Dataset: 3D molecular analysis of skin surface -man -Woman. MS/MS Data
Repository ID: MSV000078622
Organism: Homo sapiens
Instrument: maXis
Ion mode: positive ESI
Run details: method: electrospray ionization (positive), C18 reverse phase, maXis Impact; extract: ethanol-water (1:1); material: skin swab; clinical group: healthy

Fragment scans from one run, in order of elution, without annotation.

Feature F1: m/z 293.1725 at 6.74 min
# mass,rel. int.
160.1328,1.00
293.1732,0.61
233.1174,0.48
273.2304,0.27
108.0803,0.24
253.1518,0.24
287.1710,0.22
291.1542,0.22
122.0920,0.21
235.1682,0.20
175.1466,0.20
135.1145,0.19
136.9878,0.19
228.1831,0.18
282.2782,0.17
265.1524,0.15
228.0178,0.12
234.9973,0.12
250.1746,0.09
245.1074,0.07
161.1294,0.05

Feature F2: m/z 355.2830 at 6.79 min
# mass,rel. int.
355.2816,1.00
331.3026,0.26
340.3545,0.21
175.8798,0.14
313.2228,0.12
215.2205,0.11
99.0735,0.11
337.2773,0.11
119.0873,0.10
315.1612,0.09
333.2870,0.08
339.3785,0.08
232.0537,0.08
158.9669,0.08
313.2949,0.08
262.2184,0.07
110.0653,0.07
180.9785,0.07
201.0420,0.07
101.0383,0.07
338.3490,0.07
353.3513,0.07
321.1554,0.06
332.2923,0.05
335.1571,0.05
247.0832,0.04
321.8334,0.04
164.7956,0.03

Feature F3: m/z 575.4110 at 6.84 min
# mass,rel. int.
575.4105,1.00
282.9609,0.12
569.1871,0.11
543.0383,0.10
573.2252,0.10
563.1918,0.10
550.4559,0.09
544.3144,0.09
144.0721,0.08
321.7047,0.08
535.4867,0.08
389.9389,0.08
315.1985,0.07
188.0991,0.07
199.1248,0.07
271.1489,0.07
312.1180,0.07
283.2690,0.07
352.2532,0.07
181.0560,0.07
309.1750,0.07
487.4091,0.07
168.1025,0.06
281.2896,0.06
244.9954,0.06
133.9789,0.06
536.3113,0.06
155.0914,0.06

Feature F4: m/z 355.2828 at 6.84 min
# mass,rel. int.
355.2804,1.00
340.3557,0.28
353.3577,0.14
338.3398,0.13
294.2084,0.12
114.8899,0.09
213.1001,0.08
300.2643,0.08
301.3170,0.08
353.2774,0.07
165.1584,0.07
311.1378,0.07
241.2005,0.07
313.1736,0.07
107.9562,0.07
331.2707,0.07
339.3600,0.07
135.0013,0.06
295.2402,0.06
295.2847,0.06
271.1522,0.06
244.9705,0.06
250.8205,0.06
353.2512,0.06
331.2961,0.06
314.1429,0.06
320.7238,0.06
349.2007,0.05

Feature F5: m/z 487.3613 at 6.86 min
# mass,rel. int.
487.3577,1.00
177.2153,0.07
266.0545,0.06
323.3348,0.06
371.2176,0.06
296.1269,0.06
420.7501,0.06
218.0061,0.06
385.1780,0.05
355.2818,0.05
397.7117,0.05
278.2208,0.05
222.9736,0.05
311.1767,0.05
234.7933,0.05
265.1884,0.05
473.5636,0.05
173.0226,0.04
459.2771,0.04
379.1564,0.04
426.2710,0.04
471.3444,0.04
358.6999,0.04
393.2632,0.04
169.0975,0.04
211.0715,0.04
147.9656,0.04
369.1975,0.04

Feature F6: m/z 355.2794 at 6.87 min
# mass,rel. int.
355.2789,1.00
340.3542,0.42
331.3152,0.15
322.3379,0.14
300.1473,0.12
261.2268,0.11
135.0014,0.11
153.1619,0.10
114.9903,0.10
142.9422,0.10
154.9652,0.09
305.3241,0.09
310.3347,0.09
344.8080,0.09
353.2254,0.09
336.0906,0.09
97.0477,0.08
340.3971,0.08
249.2599,0.08
296.3267,0.08
341.3576,0.08
353.3475,0.08
311.1696,0.08
235.8282,0.07
124.9209,0.07
169.0898,0.07
289.1309,0.07
291.1716,0.07

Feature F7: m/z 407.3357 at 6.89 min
# mass,rel. int.
407.3332,1.00
405.2516,0.62
239.1576,0.61
166.0627,0.36
139.9929,0.34
140.0400,0.32
307.1805,0.32
199.1223,0.31
319.2077,0.31
206.1021,0.30
375.8505,0.29
351.2524,0.28
389.3384,0.28
151.0927,0.27
113.1348,0.26
238.1629,0.26
375.2219,0.26
283.0819,0.26
294.2942,0.26
405.3046,0.26
349.3128,0.24
195.1405,0.24
240.1573,0.24
133.0868,0.20
258.2473,0.18
374.1432,0.17
147.9802,0.07

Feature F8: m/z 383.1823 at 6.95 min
# mass,rel. int.
383.1843,1.00
381.3834,0.24
381.2863,0.23
363.6964,0.18
341.2159,0.17
142.9367,0.17
269.2029,0.15
365.3759,0.15
203.9079,0.15
128.9749,0.14
360.2017,0.14
347.2366,0.13
381.3231,0.13
270.2193,0.13
381.3558,0.13
309.1719,0.12
321.2376,0.12
321.3090,0.11
313.3712,0.11
135.0014,0.10
288.2754,0.10
344.1764,0.10
325.1823,0.09
232.0872,0.08
270.9133,0.08
227.1505,0.08
323.2490,0.07
161.8201,0.06

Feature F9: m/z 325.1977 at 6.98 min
# mass,rel. int.
325.2010,1.00
292.1608,0.21
309.1614,0.19
247.2499,0.18
279.9897,0.17
293.1754,0.17
322.2407,0.17
121.1025,0.16
150.1012,0.15
172.1155,0.15
255.0970,0.15
227.1025,0.15
237.2209,0.15
285.2625,0.14
266.2591,0.14
323.2776,0.13
278.2142,0.12
322.2836,0.11
280.1195,0.08

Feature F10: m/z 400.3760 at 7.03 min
# mass,rel. int.
400.3778,1.00
311.2940,0.44
312.2978,0.22
259.1509,0.17
361.2222,0.14
321.1128,0.11
209.2079,0.10
368.9834,0.09
219.2184,0.09
279.1644,0.08
281.2583,0.08
326.9017,0.08
123.1081,0.08
329.1473,0.07
339.2635,0.07
398.2160,0.07
398.2542,0.07
133.0775,0.07
135.1194,0.07
139.0080,0.07
185.0797,0.07
339.1993,0.07
110.0382,0.07
176.1466,0.07
357.2164,0.07
129.0154,0.07
305.0390,0.07
95.0835,0.07

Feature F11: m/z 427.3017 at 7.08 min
# mass,rel. int.
427.3005,1.00
311.2921,0.37
425.2113,0.28
261.1720,0.23
281.8407,0.21
312.3185,0.21
401.1959,0.21
386.2028,0.21
392.2730,0.21
296.1438,0.19
128.9658,0.19
365.9388,0.19
281.0528,0.19
92.9147,0.18
241.2161,0.18
266.1777,0.18
223.1964,0.17
312.2025,0.17
365.2083,0.17
407.2859,0.17
101.8863,0.16
314.1466,0.16
193.8304,0.16
329.6889,0.16
360.7039,0.15
367.9746,0.15
425.3098,0.14
311.2011,0.14

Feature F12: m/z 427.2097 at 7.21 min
# mass,rel. int.
427.2085,1.00
385.1493,0.13
273.0296,0.10
285.1747,0.08
201.1350,0.08
393.3061,0.07
261.1589,0.07
365.2613,0.07
302.7558,0.06
386.2299,0.06
400.6855,0.06
324.3515,0.06
425.2846,0.06
387.1580,0.06
101.0462,0.05
267.1623,0.05
327.2792,0.05
425.3670,0.05
175.0335,0.05
367.1922,0.05
268.1651,0.05
362.2968,0.05
125.1322,0.05
387.2240,0.05
384.1992,0.05
386.1586,0.05
411.2877,0.05
311.2978,0.05

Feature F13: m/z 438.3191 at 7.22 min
# mass,rel. int.
438.3177,1.00
305.2298,0.16
355.1239,0.14
421.4071,0.14
112.9950,0.13
161.1396,0.13
278.1740,0.12
419.3424,0.12
257.7354,0.12
397.3304,0.11
311.2606,0.11
397.1439,0.11
305.7273,0.11
153.0879,0.10
160.9603,0.10
327.2432,0.10
184.9868,0.10
355.1914,0.10
107.0277,0.09
165.0919,0.09
401.3232,0.09
422.3591,0.09
402.3405,0.09
261.1300,0.08
370.2494,0.08
396.1689,0.08
379.2529,0.08
344.9517,0.06

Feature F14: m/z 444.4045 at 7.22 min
# mass,rel. int.
444.4024,1.00
442.3841,0.29
387.2836,0.19
307.0824,0.18
311.2940,0.17
357.2009,0.17
359.4009,0.17
206.1303,0.16
211.0655,0.15
95.0795,0.14
430.5297,0.14
121.1023,0.13
229.1251,0.12
390.6662,0.12
193.1022,0.12
435.0508,0.12
374.2581,0.11
297.1857,0.11
303.2962,0.11
189.1568,0.11
378.2807,0.11
399.3123,0.11
427.3600,0.11
169.9758,0.10
385.2411,0.10
399.1732,0.10
386.1713,0.10
441.3332,0.10

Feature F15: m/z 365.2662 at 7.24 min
# mass,rel. int.
365.2654,1.00
348.2088,0.43
321.1470,0.41
344.1800,0.38
134.9991,0.36
283.1420,0.36
346.2433,0.36
350.3475,0.35
211.8964,0.34
195.1321,0.33
321.2554,0.32
312.7726,0.31
303.2169,0.30
363.2183,0.30
285.1414,0.30
289.0561,0.30
343.3166,0.30
303.1614,0.27
243.1054,0.23
326.1573,0.23
158.9594,0.22
309.2529,0.21
121.1047,0.14
227.2315,0.14
349.2866,0.14
344.2908,0.11
215.0016,0.05

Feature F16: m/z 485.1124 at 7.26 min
# mass,rel. int.
485.1107,1.00
483.5378,0.17
186.1444,0.15
255.1539,0.15
204.0214,0.14
441.1785,0.14
357.9197,0.14
221.1199,0.13
482.8046,0.13
440.1007,0.12
447.2259,0.12
195.1041,0.12
225.0644,0.11
482.0503,0.11
217.1985,0.11
449.3422,0.11
140.0621,0.11
467.3514,0.11
350.6824,0.11
215.8660,0.10
283.2623,0.10
442.9276,0.10
277.2189,0.10
321.2372,0.09
424.2390,0.09
225.0435,0.09
355.3715,0.09
433.3175,0.09

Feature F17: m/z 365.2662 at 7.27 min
# mass,rel. int.
365.2644,1.00
344.1760,0.16
157.1054,0.15
230.2351,0.15
163.1949,0.14
323.1985,0.14
302.9706,0.14
219.7754,0.13
105.9701,0.13
325.2052,0.13
231.0905,0.12
363.2710,0.12
297.1776,0.11
191.0584,0.11
258.2213,0.11
306.1032,0.11
280.2458,0.10
363.1724,0.08
333.2759,0.08
179.9410,0.07
285.1647,0.05
334.1993,0.03
207.0944,0.02

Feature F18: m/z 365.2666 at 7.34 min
# mass,rel. int.
365.2632,1.00
172.0266,0.25
320.2822,0.21
135.9163,0.20
289.3372,0.19
363.7531,0.16
138.0358,0.15
258.8711,0.15
303.2411,0.14
363.3357,0.14
363.2447,0.11
183.8221,0.07
201.1718,0.05
335.2482,0.05
196.0310,0.02

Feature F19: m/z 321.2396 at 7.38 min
# mass,rel. int.
321.2372,1.00
109.1029,0.46
319.2307,0.46
207.1777,0.39
308.1579,0.36
293.1787,0.34
161.0211,0.32
148.0092,0.31
151.1465,0.23
319.1365,0.21
277.8558,0.12
292.9675,0.04

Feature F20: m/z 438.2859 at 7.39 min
# mass,rel. int.
438.2921,1.00
194.1992,0.28
354.1548,0.27
377.2639,0.27
109.1445,0.27
218.1031,0.26
347.1327,0.26
311.1873,0.24
111.0468,0.24
216.7503,0.24
181.1258,0.22
424.1945,0.21
418.3416,0.21
140.1342,0.21
97.1026,0.20
308.1439,0.20
378.2812,0.20
397.1960,0.19
367.1927,0.18
399.1935,0.18
140.0635,0.18
277.2126,0.18
393.2001,0.18
213.0306,0.17
435.2673,0.17
266.1779,0.17
376.2633,0.17
417.3321,0.17

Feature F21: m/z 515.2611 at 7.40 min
# mass,rel. int.
515.2613,1.00
513.3536,0.07
411.3065,0.06
191.7689,0.06
380.9175,0.05
111.0718,0.05
239.2357,0.05
482.8242,0.05
125.9394,0.04
438.2990,0.04
421.7996,0.04
144.0769,0.04
497.3319,0.04
235.1684,0.04
393.1840,0.04
425.3466,0.04
137.1301,0.04
346.8766,0.04
412.3218,0.04
447.2649,0.03
511.8158,0.03
513.1448,0.03
299.1653,0.03
311.1800,0.03
388.7570,0.03
426.4268,0.03
439.3580,0.03
423.1454,0.03

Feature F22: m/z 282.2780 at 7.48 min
# mass,rel. int.
243.2322,1.00
135.1171,0.42
261.2494,0.35
247.2398,0.29
265.2481,0.27
282.2812,0.27
244.2376,0.25
239.0883,0.23
198.1826,0.20
109.1008,0.19
103.0790,0.19
141.8356,0.19
263.2346,0.19
101.0644,0.17
126.1272,0.17
121.1047,0.16
126.1675,0.16
207.2064,0.16
220.2126,0.16
174.1292,0.16
280.2062,0.15
264.8581,0.15
219.2008,0.15
173.0803,0.14
97.1046,0.11
205.1973,0.11
250.0146,0.11
209.8993,0.11

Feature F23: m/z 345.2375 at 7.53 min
# mass,rel. int.
345.2412,1.00
251.1610,0.18
271.7129,0.15
151.1023,0.14
343.2893,0.13
327.2865,0.12
342.0269,0.12
153.1298,0.12
329.2589,0.11
287.1813,0.11
309.2905,0.11
242.9903,0.10
105.0339,0.10
341.2360,0.09
291.0559,0.09
273.1812,0.08
243.1672,0.08
301.2341,0.08
300.1988,0.06
281.2295,0.05

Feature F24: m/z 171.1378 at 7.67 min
# mass,rel. int.
171.1382,1.00
115.0585,0.49
125.1300,0.34

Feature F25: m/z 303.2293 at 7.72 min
# mass,rel. int.
133.0819,1.00
194.8262,0.95
231.0813,0.89
301.2133,0.87
301.1235,0.73
203.1552,0.69
301.1753,0.67
263.2019,0.53
121.0979,0.33

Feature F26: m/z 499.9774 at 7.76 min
# mass,rel. int.
499.9808,1.00
498.3191,0.43
497.3580,0.32
268.2795,0.24
149.0958,0.22
339.2870,0.22
331.1724,0.21
382.2736,0.20
133.1189,0.19
126.8681,0.19
163.1494,0.19
189.0394,0.18
121.1025,0.17
341.2547,0.17
403.2237,0.17
440.3476,0.17
455.3575,0.17
422.2374,0.17
475.2065,0.17
366.2399,0.16
493.2178,0.16
231.0756,0.16
498.2293,0.16
476.3264,0.15
485.2503,0.15
381.2714,0.15
225.1154,0.14
229.1736,0.14

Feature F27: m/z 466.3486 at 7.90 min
# mass,rel. int.
466.3506,1.00
463.2862,0.26
421.3424,0.25
381.2870,0.24
384.3164,0.24
163.1494,0.23
405.2805,0.23
422.2947,0.23
135.0015,0.22
397.2437,0.22
429.2718,0.22
448.4320,0.22
463.2674,0.21
427.2085,0.20
385.3432,0.20
443.1585,0.19
446.3567,0.19
463.3016,0.19
222.2432,0.18
357.8712,0.18
389.1930,0.18
422.2293,0.18
383.3221,0.17
367.3339,0.17
464.3139,0.17
464.3538,0.17
447.4001,0.16
401.2998,0.16

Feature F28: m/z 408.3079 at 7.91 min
# mass,rel. int.
406.3304,1.00
363.3170,0.53
135.0038,0.52
207.1519,0.49
250.2003,0.48
317.2763,0.48
236.1677,0.46
406.2640,0.41
222.1779,0.40
346.4286,0.40
362.2973,0.38
213.2457,0.36
366.2590,0.36
368.2002,0.36
315.0152,0.34
349.2570,0.34
360.3301,0.34
221.1794,0.33
209.8734,0.32
365.1249,0.32
250.1738,0.31
298.2300,0.31
331.2992,0.31
192.0999,0.30
369.2167,0.27
405.9779,0.27
390.3403,0.23
378.3122,0.22

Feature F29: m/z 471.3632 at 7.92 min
# mass,rel. int.
471.3634,1.00
469.3852,0.06
419.3305,0.05
468.8027,0.05
332.1616,0.05
187.1559,0.05
453.5074,0.05
313.1949,0.04
301.2209,0.04
469.3289,0.04
469.2596,0.04
183.0997,0.04
279.1476,0.04
107.0855,0.04
431.1868,0.03
201.1548,0.03
412.2168,0.03
232.9883,0.03
236.9725,0.03
390.8986,0.03
387.2047,0.03
428.7480,0.03
206.0647,0.03
314.7465,0.03
121.0148,0.03
338.3636,0.03
297.1756,0.03
390.4659,0.03

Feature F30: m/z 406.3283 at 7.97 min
# mass,rel. int.
406.3286,1.00
360.3224,0.36
261.1913,0.23
378.1688,0.20
307.8609,0.19
146.0376,0.17
195.1250,0.17
321.2122,0.17
251.1896,0.15
158.0699,0.14
135.0014,0.13
273.1814,0.13
339.2650,0.13
320.8310,0.13
387.3145,0.13
367.2040,0.12
172.9153,0.11
322.0905,0.11
344.2759,0.09
357.2238,0.09
363.7835,0.09
233.8854,0.09
359.2126,0.09
385.2805,0.09
196.1286,0.08
195.2377,0.05
206.8168,0.05
363.1802,0.05

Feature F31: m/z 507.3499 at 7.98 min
# mass,rel. int.
427.3378,1.00
504.8021,0.91
120.0971,0.67
496.8530,0.61
397.7870,0.60
505.3069,0.59
327.2075,0.57
294.2015,0.55
321.7335,0.55
362.7253,0.51
503.8063,0.51
258.1288,0.49
504.3084,0.49
133.0862,0.48
272.2021,0.47
352.2161,0.46
311.2960,0.43
313.2901,0.43
135.0037,0.40
429.3623,0.39
492.4444,0.39
428.3420,0.38
243.1208,0.37
347.2549,0.37
239.1312,0.36
422.6790,0.36
467.8037,0.36
485.8202,0.36

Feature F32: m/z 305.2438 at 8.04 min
# mass,rel. int.
238.0920,1.00
207.1288,0.80
161.1296,0.75
187.1478,0.75
143.0539,0.72
211.0945,0.66
303.1093,0.57
101.0703,0.51
286.0291,0.46

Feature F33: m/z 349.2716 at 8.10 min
# mass,rel. int.
349.2735,1.00
279.2442,0.13
347.1735,0.10
282.9010,0.08
135.1263,0.07
327.2214,0.07
150.1963,0.06
343.2724,0.06
275.1224,0.05
290.2216,0.04

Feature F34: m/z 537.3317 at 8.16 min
# mass,rel. int.
537.3323,1.00
131.0742,0.16
475.9275,0.15
262.0126,0.14
512.0239,0.14
534.3297,0.14
338.9869,0.13
526.5634,0.13
109.1009,0.13
489.8297,0.13
280.1931,0.12
311.3035,0.12
471.3105,0.12
272.1237,0.11
283.2161,0.11
312.3050,0.11
384.3636,0.11
432.7718,0.11
509.3974,0.11
535.1609,0.11
535.3445,0.11
535.4280,0.11
319.7985,0.10
535.0781,0.10
401.9424,0.10
416.2803,0.10
199.1702,0.10

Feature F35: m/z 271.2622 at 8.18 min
# mass,rel. int.
271.2617,1.00
109.1029,0.34
159.1452,0.33
114.8877,0.31
187.1615,0.31
101.0624,0.27
235.2022,0.26
144.0460,0.24
191.9951,0.21
203.1811,0.21
238.1598,0.21
254.2427,0.21
135.0072,0.20
183.0810,0.20
262.1573,0.19
219.1919,0.16

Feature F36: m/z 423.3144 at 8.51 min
# mass,rel. int.
423.3189,1.00
341.1998,0.11
310.2928,0.09
237.9511,0.09
401.2721,0.09
126.9847,0.08
253.0922,0.08
385.2222,0.08
205.0150,0.08
320.2861,0.08
359.2003,0.08
376.2365,0.08
421.3123,0.08
229.0382,0.07
239.1499,0.07
382.2204,0.07
247.0783,0.07
384.1917,0.07
374.0971,0.07
313.2058,0.07
394.0097,0.07
156.9785,0.07
209.1446,0.06
343.1886,0.06
226.9497,0.06
342.1967,0.06
216.9203,0.05
84.9830,0.05

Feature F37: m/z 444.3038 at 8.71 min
# mass,rel. int.
444.3047,1.00
434.3251,0.14
358.3380,0.13
441.3482,0.12
401.3355,0.12
134.9991,0.11
441.3085,0.11
384.8977,0.10
374.0968,0.10
425.3756,0.09
420.0971,0.09
220.9455,0.09
309.0038,0.09
411.6878,0.08
333.0764,0.08
241.8781,0.07
442.3234,0.07
307.0548,0.07
331.1034,0.07
441.8271,0.07
365.3225,0.06
442.3639,0.06

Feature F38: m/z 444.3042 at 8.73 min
# mass,rel. int.
444.3018,1.00
401.3438,0.30
221.1409,0.23
385.9451,0.23
235.1870,0.23
441.1959,0.21
97.0654,0.20
275.0958,0.20
441.2556,0.20
147.0833,0.19
270.9821,0.19
171.1274,0.18
149.1329,0.17
235.2114,0.17
398.9631,0.17
376.9625,0.17
419.3553,0.17
442.3127,0.17
177.1597,0.16
384.3438,0.16
135.0015,0.15
354.8470,0.15
442.2667,0.15
401.3159,0.15
375.0985,0.14
107.0917,0.13
442.3504,0.13
441.3192,0.12

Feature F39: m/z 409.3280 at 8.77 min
# mass,rel. int.
409.3276,1.00
135.0016,0.07
378.2544,0.05
258.7177,0.05
184.8925,0.05
221.1204,0.05
350.1318,0.05
371.2926,0.04
407.2865,0.04
210.1129,0.04
288.2216,0.04
366.7088,0.04
208.9347,0.04
325.3817,0.04
270.9749,0.04
228.8335,0.04
371.7606,0.04
378.3202,0.03
206.9058,0.03
263.2704,0.03
407.2102,0.03
271.9825,0.03
336.3318,0.03
365.8557,0.03
98.1133,0.03
136.0047,0.03
368.2272,0.03
334.3165,0.03

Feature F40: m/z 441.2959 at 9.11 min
# mass,rel. int.
441.2993,1.00
359.0393,0.15
439.3471,0.15
349.3016,0.12
438.2411,0.11
300.0061,0.11
159.1151,0.11
315.2726,0.11
399.2771,0.10
349.9156,0.10
378.3703,0.10
438.7788,0.10
123.0971,0.10
334.1343,0.10
261.1139,0.09
408.7897,0.09
438.8830,0.09
399.1777,0.09
314.9963,0.08
340.2372,0.08
315.9165,0.08
372.0021,0.07
355.1807,0.07
436.9339,0.06
278.2408,0.05
318.1951,0.05
395.1877,0.04
425.3553,0.04

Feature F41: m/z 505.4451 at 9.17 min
# mass,rel. int.
255.2635,1.00
117.0913,0.66
270.9789,0.48
313.3087,0.47
505.4471,0.46
235.1839,0.45
175.1397,0.39
156.9909,0.38
256.2841,0.38
271.2640,0.38
291.2193,0.37
113.1348,0.36
127.1532,0.36
197.2273,0.36
111.1181,0.32
503.3434,0.31
167.1828,0.30
194.1382,0.30
199.2374,0.29
171.1430,0.28
503.2931,0.28
335.2120,0.27
372.2555,0.27
381.2909,0.27
438.0954,0.27
108.0846,0.26
134.9992,0.26
363.2487,0.26

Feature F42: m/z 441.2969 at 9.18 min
# mass,rel. int.
441.2911,1.00
439.3407,0.25
438.2473,0.17
169.0536,0.14
270.9789,0.14
439.2290,0.14
150.9827,0.13
315.0004,0.12
359.0262,0.12
402.3411,0.12
438.3829,0.12
276.0244,0.11
134.9992,0.11
246.0622,0.10
303.1200,0.10
260.9536,0.09
437.4625,0.09
438.4912,0.08
425.3841,0.07
309.0250,0.07
377.6583,0.02

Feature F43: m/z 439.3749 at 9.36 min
# mass,rel. int.
439.3762,1.00
437.2318,0.16
389.4598,0.10
324.9004,0.08
407.3341,0.08
372.3051,0.07
134.9967,0.07
270.9787,0.07
437.5329,0.07
371.1539,0.06
405.3604,0.06
174.0713,0.06
391.1977,0.06
425.0226,0.06
304.2260,0.06
310.9800,0.06
290.2452,0.05
437.3081,0.05
437.1541,0.05
432.2413,0.05
434.7067,0.05
247.0089,0.05
336.1488,0.05
315.0078,0.04
424.4115,0.04
434.1633,0.04
241.9771,0.04
433.3675,0.04

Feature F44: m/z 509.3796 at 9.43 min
# mass,rel. int.
509.3808,1.00
507.3219,0.11
501.2540,0.06
469.3326,0.06
315.0006,0.06
507.8118,0.06
301.1823,0.05
163.8515,0.05
375.0633,0.05
142.0820,0.05
236.1643,0.05
257.2477,0.04
238.2486,0.04
345.2919,0.04
491.3141,0.04
490.4454,0.04
369.0900,0.03
371.1537,0.03
471.3390,0.03
171.1297,0.03
264.2718,0.03
367.1236,0.03
417.0836,0.03
507.1945,0.03
191.1712,0.03
356.0396,0.03
422.4332,0.03
338.9494,0.03

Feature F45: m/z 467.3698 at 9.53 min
# mass,rel. int.
467.3698,1.00
465.3630,0.13
271.9863,0.09
330.9803,0.09
235.1227,0.09
426.1435,0.09
348.3424,0.09
465.1667,0.08
265.9583,0.08
438.9870,0.08
295.0456,0.07
315.0044,0.07
410.8967,0.07
292.9163,0.07
401.9206,0.07
465.2375,0.07
440.5396,0.07
270.9787,0.06
217.0990,0.06
464.3233,0.06
465.3057,0.06
465.4221,0.06
196.0729,0.05
384.7806,0.05
342.6936,0.05
334.3852,0.05
394.8750,0.05
304.2539,0.05

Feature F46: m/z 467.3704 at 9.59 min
# mass,rel. int.
467.3712,1.00
270.9790,0.04
269.1638,0.04
332.6773,0.04
355.0121,0.04
330.9336,0.03
206.1307,0.03
315.2874,0.03
464.5085,0.03
178.0616,0.03
267.1661,0.03
424.9411,0.03
438.8374,0.03
265.1206,0.03
394.1086,0.03
412.3831,0.03
465.3561,0.03
324.1085,0.03
414.7345,0.03
134.9994,0.03
465.2556,0.03
465.3032,0.03
379.6762,0.03
261.1177,0.02
381.1590,0.02
343.1068,0.02
462.7088,0.02
463.1284,0.02

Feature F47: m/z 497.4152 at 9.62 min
# mass,rel. int.
497.4189,1.00
495.4006,0.12
226.9498,0.11
495.3676,0.11
121.0085,0.08
438.1041,0.08
438.7375,0.08
495.2599,0.07
371.1623,0.07
437.9167,0.07
494.5563,0.07
315.0054,0.06
359.0359,0.06
367.3914,0.06
468.3641,0.06
495.2472,0.06
431.3529,0.06
495.5810,0.06
455.3070,0.06
227.0758,0.05
287.1916,0.05
458.9472,0.05
135.0062,0.05
407.6844,0.05
477.3482,0.05
242.2779,0.04
494.4434,0.04
427.1102,0.04

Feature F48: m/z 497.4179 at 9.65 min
# mass,rel. int.
497.4182,1.00
226.9505,0.41
315.0087,0.37
495.3514,0.30
494.8422,0.28
195.1131,0.26
442.7991,0.23
135.0019,0.23
269.1935,0.22
494.2845,0.22
268.2996,0.21
158.9623,0.19
436.9431,0.19
227.9555,0.17
393.2324,0.17
271.3136,0.17
434.4340,0.16
187.2000,0.16
494.5589,0.15
495.0680,0.15
495.2592,0.15
394.2078,0.14
305.1439,0.14
494.3465,0.13
383.8140,0.12
495.3824,0.12
495.5685,0.12
494.6562,0.11

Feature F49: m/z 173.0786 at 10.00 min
# mass,rel. int.
173.0791,1.00
171.0857,0.45
143.7118,0.30
143.6307,0.23

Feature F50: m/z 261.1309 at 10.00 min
# mass,rel. int.
261.1317,1.00
146.0930,0.27
259.0762,0.23
135.0061,0.11

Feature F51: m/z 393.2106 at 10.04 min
# mass,rel. int.
393.2141,1.00
391.6899,0.46
239.0019,0.42
157.1155,0.39
284.0670,0.35
290.2452,0.34
337.7343,0.34
149.0204,0.34
358.1873,0.34
308.1927,0.32
391.1387,0.28
391.3040,0.25
311.1169,0.23
285.1487,0.22
391.2567,0.21

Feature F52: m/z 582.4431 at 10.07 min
# mass,rel. int.
582.4438,1.00
513.9393,0.42
421.9718,0.29
158.9670,0.28
430.9192,0.28
446.8910,0.27
580.0539,0.25
551.8631,0.24
406.7965,0.24
242.9256,0.23
255.2307,0.23
204.9694,0.23
572.9641,0.23
226.9563,0.22
385.2378,0.22
494.3015,0.22
511.2763,0.22
545.2861,0.22
164.9133,0.21
342.0421,0.21
580.3428,0.21
142.9375,0.21
580.4005,0.21
389.2481,0.19
580.2614,0.18
287.0705,0.17
